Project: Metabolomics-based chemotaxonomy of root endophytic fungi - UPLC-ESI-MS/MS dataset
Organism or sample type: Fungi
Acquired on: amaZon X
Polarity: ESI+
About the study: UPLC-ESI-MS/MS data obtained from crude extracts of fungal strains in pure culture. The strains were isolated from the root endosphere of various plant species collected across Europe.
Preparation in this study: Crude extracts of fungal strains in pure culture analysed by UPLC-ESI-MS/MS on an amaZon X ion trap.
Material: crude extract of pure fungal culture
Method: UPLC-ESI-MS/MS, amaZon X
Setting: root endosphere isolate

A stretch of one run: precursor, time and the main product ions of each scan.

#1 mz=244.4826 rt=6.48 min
strong (>30%): 215.126
medium (5-30%): 197.030 199.076 201.097 216.155 225.070 227.119
weak (<5%): 161.000 173.049 183.145 185.010 198.101 202.172 209.095 217.037 226.010

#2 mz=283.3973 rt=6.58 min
strong (>30%): 227.123 242.121 265.115
medium (5-30%): 137.116 169.053 193.223 199.051 205.053 209.088 223.157 224.048 225.071 226.021 227.865 228.176 237.014 239.088 240.990 247.110 252.042 253.116 253.959 254.905 255.181 263.197 263.993 266.056
weak (<5%): 126.084

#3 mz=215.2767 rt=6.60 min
strong (>30%): 197.126
medium (5-30%): 157.135 173.113 181.991
weak (<5%): 158.147 167.959 168.964 171.053 182.088 187.030 195.025 198.209 198.960

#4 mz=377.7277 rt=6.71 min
strong (>30%): 331.169 359.168
medium (5-30%): 241.145 265.143 283.143 299.103 301.147 313.167 315.128 317.142 319.134 332.189 333.216 341.133 349.214 360.193 361.094
weak (<5%): 137.023 223.102 239.098 255.145 259.076 263.131 273.157 275.106 279.120 284.137 291.115 300.199 303.197 318.163 320.097 321.120 334.262 335.249 342.099

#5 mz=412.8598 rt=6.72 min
strong (>30%): 377.178 393.127 395.143
medium (5-30%): 175.125 177.095 201.044 219.105 225.120 227.118 241.114 243.095 253.054 271.084 277.038 291.172 297.117 315.177 317.198 331.312 333.176 335.143 337.121 347.129 349.155 351.169 353.119 354.149 355.154 359.134 367.158 375.130 378.176 394.144 396.159
weak (<5%): 255.109 314.232

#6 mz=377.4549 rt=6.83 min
strong (>30%): 317.154 331.190 333.179 359.136
medium (5-30%): 223.162 225.099 237.066 241.045 263.180 264.117 273.090 283.122 285.044 287.182 289.139 291.102 299.097 301.128 303.114 305.143 306.083 313.089 315.053 318.110 319.117 321.231 332.073 334.142 335.094 341.142 349.165 358.087 358.366 360.199 361.124 373.975

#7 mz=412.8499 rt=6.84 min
strong (>30%): 365.167 375.199 377.154 393.120 394.105 395.164
medium (5-30%): 175.127 209.124 227.135 241.123 243.094 251.209 267.112 269.082 271.134 273.112 287.093 289.123 291.206 295.109 297.117 307.141 313.150 333.177 335.120 337.149 347.120 349.140 351.125 353.125 355.145 366.164 367.154 369.107 376.184 396.149

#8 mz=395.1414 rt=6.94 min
strong (>30%): 349.164 377.157
medium (5-30%): 221.055 225.079 227.147 237.094 241.132 243.115 249.128 255.028 263.119 281.093 291.193 293.132 297.106 301.170 305.139 307.150 309.136 311.168 317.201 319.168 320.164 331.200 333.179 335.153 337.185 341.193 350.135 351.173 353.223 359.171 360.164 367.129 375.142 378.161

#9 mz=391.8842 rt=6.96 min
strong (>30%): 293.077 331.137 345.154 373.138 376.092 378.077
medium (5-30%): 237.014 249.092 255.142 265.038 271.090 285.131 287.205 291.112 303.113 307.056 314.093 315.085 319.079 321.032 327.144 329.125 332.067 333.103 335.055 344.170 346.147 347.112 349.128 354.293 355.170 363.156 372.045 374.125 375.079 377.055

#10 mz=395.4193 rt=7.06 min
strong (>30%): 349.140 377.129
medium (5-30%): 223.140 227.172 229.120 237.061 243.094 244.102 251.114 263.230 275.167 281.191 283.163 289.165 291.200 293.143 297.161 299.152 305.169 307.139 309.100 317.141 319.091 331.136 333.149 335.128 336.129 337.106 350.159 351.159 352.140 353.160 359.156 375.172 376.179 378.168

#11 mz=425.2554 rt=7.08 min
strong (>30%): 407.169 408.194
medium (5-30%): 285.181 286.123 347.096 363.167 379.103 388.236 391.114 405.161 406.167 409.109
weak (<5%): 213.136 238.995 241.120 266.075 267.040 268.056 284.004 313.199 325.066 331.100 333.144 349.191 361.980 365.071 367.103 371.179 377.220 380.044 381.067 383.160 389.114 389.960 395.159 409.227

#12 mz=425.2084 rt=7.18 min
strong (>30%): 405.176 406.201 407.150
medium (5-30%): 285.097 319.090 379.173 387.216 408.152
weak (<5%): 179.078 241.026 267.054 268.119 281.134 286.118 287.002 303.123 305.010 309.070 333.084 335.074 347.111 349.143 353.105 359.144 361.180 362.140 363.146 365.056 380.129 381.124 383.152 389.126 391.191 393.099 409.095 423.186

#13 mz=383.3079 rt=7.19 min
strong (>30%): 223.146 283.125 325.126 363.172 365.147
medium (5-30%): 189.057 225.148 227.120 235.164 237.212 241.102 243.153 245.121 255.118 261.100 271.150 279.062 281.112 285.077 289.143 295.082 301.121 303.096 305.122 307.134 321.158 323.179 326.234 335.154 337.172 339.104 345.146 347.177 353.186 364.178 366.194

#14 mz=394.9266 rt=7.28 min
strong (>30%): 375.143
medium (5-30%): 243.125 281.117 287.178 291.141 315.149 329.141 331.120 333.153 347.190 348.104 349.168 351.188 357.136 358.149 359.176 376.147 377.169
weak (<5%): 197.129 239.056 241.127 263.101 273.134 275.201 277.139 279.110 289.135 293.197 305.140 307.117 313.180 332.142 335.087 337.146 339.080 378.136

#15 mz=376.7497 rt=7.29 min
strong (>30%): 315.141 329.146 331.132 347.112 357.140 359.138
medium (5-30%): 237.086 253.033 255.058 263.126 269.052 273.095 276.045 277.107 278.170 287.117 288.095 289.112 291.077 299.124 300.039 301.158 303.083 305.173 313.145 316.152 317.121 319.142 330.094 332.223 333.125 339.121 341.161 348.102 358.150 360.170

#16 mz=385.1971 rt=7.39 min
strong (>30%): 367.208
medium (5-30%): 213.128 215.184 231.164 321.210 337.226 339.213 349.211 350.236 365.136 368.193
weak (<5%): 161.147 163.116 173.142 185.148 187.105 199.120 201.121 203.167 217.169 221.152 227.142 253.136 255.197 257.134 267.143 285.164 291.229 293.200 307.185 309.197 311.180 325.170 338.251 340.233 366.215

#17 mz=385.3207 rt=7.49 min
strong (>30%): 367.213
medium (5-30%): 201.103 213.110 215.171 321.193 337.235 339.187 349.197 350.252 365.185 366.186 368.224
weak (<5%): 119.058 149.192 175.202 187.083 199.165 217.138 231.101 235.165 239.020 243.062 251.111 253.121 255.208 267.129 277.142 283.216 291.221 309.198 319.261 322.162 323.193 325.127 338.233 340.278

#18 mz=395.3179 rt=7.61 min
strong (>30%): 243.134 291.171 317.082 331.157 335.169 349.165 359.178 377.144
medium (5-30%): 169.105 195.072 209.194 221.073 225.098 235.111 237.097 253.108 255.124 261.123 263.137 275.164 279.196 281.076 289.172 293.109 303.087 305.107 307.182 319.186 333.113 337.063 341.188 350.180 351.196 353.131 360.151 378.142

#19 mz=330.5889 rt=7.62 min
strong (>30%): 266.220 284.222 312.220
medium (5-30%): 241.188 267.122 267.294 285.205 313.185
weak (<5%): 205.139 231.135 259.113 268.222 269.232 273.146 286.220 289.124 294.261 295.079 303.257 305.372 314.204

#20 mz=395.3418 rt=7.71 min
strong (>30%): 243.119 263.110 289.118 291.095 293.195 307.159 317.157 331.190 335.167 337.107 349.174 359.181 377.122
medium (5-30%): 169.046 197.082 199.136 213.165 221.075 223.215 237.153 239.094 241.089 249.109 273.162 275.105 279.174 281.112 290.199 292.129 295.131 305.113 319.111 333.193 360.121 378.130 379.099

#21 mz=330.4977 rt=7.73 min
strong (>30%): 284.213 313.123
medium (5-30%): 151.071 259.131 266.168 267.272 271.103 273.131 275.110 283.292 289.098 298.193 303.093 311.181 312.213 314.160 316.107
weak (<5%): 191.116 199.041 211.054 231.219 239.023 241.117 242.240 254.959 257.022 261.045 261.243 276.177 277.141 285.083 287.293 288.115 296.213 301.022 328.991

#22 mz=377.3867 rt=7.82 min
strong (>30%): 331.172 359.148
medium (5-30%): 197.072 215.149 225.110 239.157 241.079 249.085 255.099 261.107 273.114 275.093 279.204 283.132 289.132 291.117 293.154 299.096 301.085 303.130 305.104 307.119 313.148 315.138 317.138 318.119 319.108 332.172 333.159 335.157 336.149 341.159 342.105 349.162 350.216 360.178

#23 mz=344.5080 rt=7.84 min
strong (>30%): 240.196
medium (5-30%): 241.275 280.153 282.169 298.211 326.223
weak (<5%): 147.133 180.022 195.057 242.164 245.211 251.241 253.084 267.099 273.103 281.232 287.043 297.240 299.233 301.120 303.084 307.232 308.336 309.221 314.335 315.055 316.147 325.135 327.245 328.250

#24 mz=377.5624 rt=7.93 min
strong (>30%): 331.190 359.154
medium (5-30%): 225.118 239.065 247.120 249.174 255.054 261.107 275.131 277.101 283.133 291.177 299.134 303.150 304.159 305.138 313.178 315.094 317.182 318.144 319.121 332.230 333.176 334.169 335.149 341.141 349.220 360.199
weak (<5%): 259.127 263.203 265.129 287.140 289.182 298.136 301.142 336.204

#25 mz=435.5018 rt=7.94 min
strong (>30%): 391.169
medium (5-30%): 373.179 375.204 389.163 392.175 417.142 418.146 419.159
weak (<5%): 305.134 374.207 390.183 393.165

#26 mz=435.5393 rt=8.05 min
strong (>30%): 375.169 391.136 417.154 418.167 419.134
medium (5-30%): 295.141 377.162 379.119 390.225 392.165 416.138
weak (<5%): 180.010 180.206 211.159 215.165 268.042 275.991 283.143 291.178 291.866 292.960 308.065 329.053 332.178 338.147 355.084 363.089 373.091 378.206 386.178 388.130 393.166 398.217 399.230 402.157 420.183

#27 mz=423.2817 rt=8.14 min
strong (>30%): 355.097 403.124 404.278 405.156
medium (5-30%): 166.095 175.098 251.054 269.127 281.009 291.044 294.113 295.054 308.103 309.082 311.105 323.067 324.371 329.166 339.164 356.085 359.192 360.165 361.149 363.089 367.092 375.222 376.180 377.159 378.063 379.133 393.169 395.169 405.253 406.114 406.343 407.053

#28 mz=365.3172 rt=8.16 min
strong (>30%): 305.180 319.205 347.125 348.097
medium (5-30%): 121.045 145.102 157.104 174.991 209.112 211.030 222.053 231.136 235.072 239.090 249.182 259.023 261.100 265.216 267.113 269.073 277.156 278.065 279.135 281.246 283.059 287.119 289.162 291.165 295.146 304.171 306.141 307.187 320.134 323.090 337.224 348.268

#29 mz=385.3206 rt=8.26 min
strong (>30%): 349.199 367.222
medium (5-30%): 135.151 147.175 149.127 159.160 161.134 163.145 175.139 177.156 185.124 189.125 199.185 201.150 203.170 213.162 215.143 217.104 225.189 227.171 231.126 235.112 249.052 255.186 257.205 267.177 271.123 285.191 291.171 309.177 311.169 321.236 337.231 339.193 350.197 368.203

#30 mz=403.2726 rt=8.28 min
strong (>30%): 367.233 385.215
medium (5-30%): 201.159 215.136 339.226 349.247 350.246 368.251 386.217
weak (<5%): 159.149 173.150 177.135 187.095 189.160 199.124 203.109 213.070 217.139 221.180 227.132 229.145 231.101 235.110 243.220 249.111 265.120 275.185 291.190 293.174 311.188 321.170 331.267 337.210 340.187 355.216 357.229
